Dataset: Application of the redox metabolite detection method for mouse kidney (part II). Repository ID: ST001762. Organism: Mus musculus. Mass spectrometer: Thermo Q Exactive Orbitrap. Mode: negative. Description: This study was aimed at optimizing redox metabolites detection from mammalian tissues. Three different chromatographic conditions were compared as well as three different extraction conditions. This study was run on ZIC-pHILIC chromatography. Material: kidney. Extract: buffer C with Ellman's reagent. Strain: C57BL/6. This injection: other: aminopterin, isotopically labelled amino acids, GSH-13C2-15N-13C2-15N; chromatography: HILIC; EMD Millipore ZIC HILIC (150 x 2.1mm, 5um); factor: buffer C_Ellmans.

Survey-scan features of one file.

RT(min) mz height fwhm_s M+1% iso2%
3.77 110.991 3.0e7 16 - -
3.77 794.937 2.9e6 6 - -
3.77 153.988 2.5e6 6 - -
3.77 226.008 2.0e6 9 - -
3.77 200.013 1.8e6 7 - -
3.77 258.028 1.8e6 4 - -
3.77 258.012 1.4e6 3 - -
3.80 352.971 5.2e6 3 - -
3.82 164.989 4.2e6 22 - -
3.82 258.008 3.4e6 16 - -
3.82 129.019 2.7e6 10 - -
3.82 111.994 2.6e6 16 - -
3.85 177.979 4.8e6 35 - -
3.85 197.982 4.0e6 10 - -
3.85 205.974 3.8e6 6 - -
3.85 258.012 2.2e6 3 - -
3.85 214.995 2.0e6 10 - -
3.87 82.996 1.9e6 7 - -
3.89 202.987 2.8e6 17 - -
3.89 257.932 2.1e6 6 - -
3.89 257.951 1.8e6 12 - -
3.89 308.990 1.5e6 4 - -
3.89 394.757 1.1e6 4 - -
3.92 110.991 4.4e7 12 - -
3.92 229.998 2.5e6 4 - -
3.92 416.947 2.0e6 29 - -
3.92 278.979 1.4e6 6 - -
3.94 227.005 2.7e7 35 - -
3.94 258.000 1.3e7 33 - -
3.94 171.988 9.2e6 36 - -
3.94 305.970 6.6e6 30 - -
3.94 171.015 5.9e6 38 - -
3.94 201.021 4.6e6 30 - -
3.94 245.982 2.7e6 9 - -
3.94 258.015 2.6e6 7 - -
3.94 200.013 2.5e6 9 - -
3.94 106.996 2.3e6 10 - -
3.96 257.872 3.0e6 21 - -
3.97 122.991 8.7e7 13 - -
3.97 231.989 3.7e7 39 16 -
